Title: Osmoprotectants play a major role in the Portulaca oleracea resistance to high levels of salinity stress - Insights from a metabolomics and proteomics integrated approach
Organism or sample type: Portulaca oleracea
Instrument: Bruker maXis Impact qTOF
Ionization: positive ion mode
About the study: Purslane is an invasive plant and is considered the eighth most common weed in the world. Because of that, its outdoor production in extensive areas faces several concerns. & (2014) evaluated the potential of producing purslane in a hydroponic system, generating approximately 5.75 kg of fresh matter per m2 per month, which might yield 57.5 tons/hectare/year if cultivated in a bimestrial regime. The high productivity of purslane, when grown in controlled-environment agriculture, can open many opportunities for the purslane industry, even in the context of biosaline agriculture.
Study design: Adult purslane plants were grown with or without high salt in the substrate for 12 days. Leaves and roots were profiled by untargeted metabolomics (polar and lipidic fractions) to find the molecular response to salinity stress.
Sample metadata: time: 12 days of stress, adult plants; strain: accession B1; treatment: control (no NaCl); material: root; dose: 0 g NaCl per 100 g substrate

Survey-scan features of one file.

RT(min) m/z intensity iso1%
1.56 319.3 8.8e2 -
1.57 431.2 1.4e3 -
1.57 377.3 1.1e3 -
1.58 311.9 9.0e2 -
1.58 295.3 1.2e3 -
1.59 301.1 1.4e3 -
1.59 287.1 1.3e3 -
1.59 518.4 1.3e3 -
1.59 574.5 9.0e2 -
1.59 664.5 9.0e2 -
1.60 313.3 1.6e3 -
1.60 354.3 1.3e3 -
1.60 331.3 1.0e3 -
1.60 315.2 8.6e2 -
1.61 323.1 2.3e3 -
1.61 681.5 9.7e2 -
1.61 604.8 9.4e2 -
1.62 320.2 1.5e3 -
1.62 460.4 1.2e3 -
1.63 327.2 1.8e3 -
1.63 301.1 1.8e3 -
1.63 362.9 1.5e3 -
1.63 430.9 1.0e3 -
1.63 307.2 2.2e3 34
1.63 373.9 1.0e3 -
1.63 293.3 8.5e2 -
1.64 305.3 1.3e3 -
1.64 483.3 1.0e3 -
1.64 700.5 8.5e2 -
1.64 313.2 8.3e2 -
1.66 327.2 1.8e3 -
1.66 474.4 1.5e3 -
1.66 379.3 1.5e3 -
1.66 295.3 1.3e3 -
1.66 378.9 1.0e3 -
1.66 752.0 8.4e2 -
1.66 314.0 8.2e2 -
1.67 371.3 2.5e3 -
1.67 362.9 1.3e3 -
1.67 936.7 8.9e2 -
1.68 955.6 1.7e3 79
1.68 301.1 1.7e3 -
1.68 285.0 1.9e3 -
1.68 751.5 1.1e3 -
1.69 320.9 8.8e2 -
1.70 339.3 1.0e3 -
1.70 408.3 9.0e2 -
1.70 406.3 8.2e2 -
1.71 836.3 8.1e2 -
1.73 321.2 1.6e3 -
1.73 295.9 1.1e3 -
1.73 839.1 1.0e3 -
1.73 512.4 9.6e2 -
1.74 287.1 1.2e3 -
1.76 506.8 9.4e2 -
1.76 751.5 9.2e2 -
1.77 663.5 1.0e3 -
1.77 314.0 9.1e2 -
1.77 925.7 8.2e2 -
1.77 1522.0 1.1e3 -
1.77 629.4 9.5e2 -
1.80 295.3 1.2e3 -
1.80 700.8 1.0e3 -
1.81 867.6 9.9e2 -
1.81 461.4 9.6e2 -
1.81 430.9 9.5e2 -
1.81 681.2 8.2e2 -
1.82 681.5 1.0e3 -
1.82 436.3 8.7e2 -
1.82 327.2 1.9e3 -
1.83 362.9 1.4e3 -
1.83 632.6 1.1e3 -
1.83 339.3 9.8e2 -
1.83 468.4 9.1e2 -
1.85 1223.0 8.5e2 -
1.86 602.5 1.1e3 -
1.87 341.3 1.4e3 -
1.87 295.3 1.2e3 -
1.87 310.3 1.6e3 -
1.87 397.3 1.5e3 -
1.87 382.3 1.3e3 -
1.87 368.4 1.1e3 -
1.88 359.3 1.4e3 -
1.88 372.9 1.1e3 -
1.89 867.6 8.2e2 -
1.90 295.3 1.4e3 -
1.90 482.4 1.1e3 -
1.91 310.3 2.0e3 -
1.91 623.0 1.1e3 -
1.91 299.2 8.6e2 -
1.92 362.9 1.2e3 -
1.92 373.9 1.0e3 -
1.92 780.6 8.4e2 -
1.92 839.1 8.2e2 -
1.93 502.5 1.0e3 -
1.93 797.6 8.2e2 -
1.94 308.2 1.0e3 -
1.94 664.5 9.2e2 -
1.96 758.9 1.1e3 -
1.96 378.9 9.0e2 -
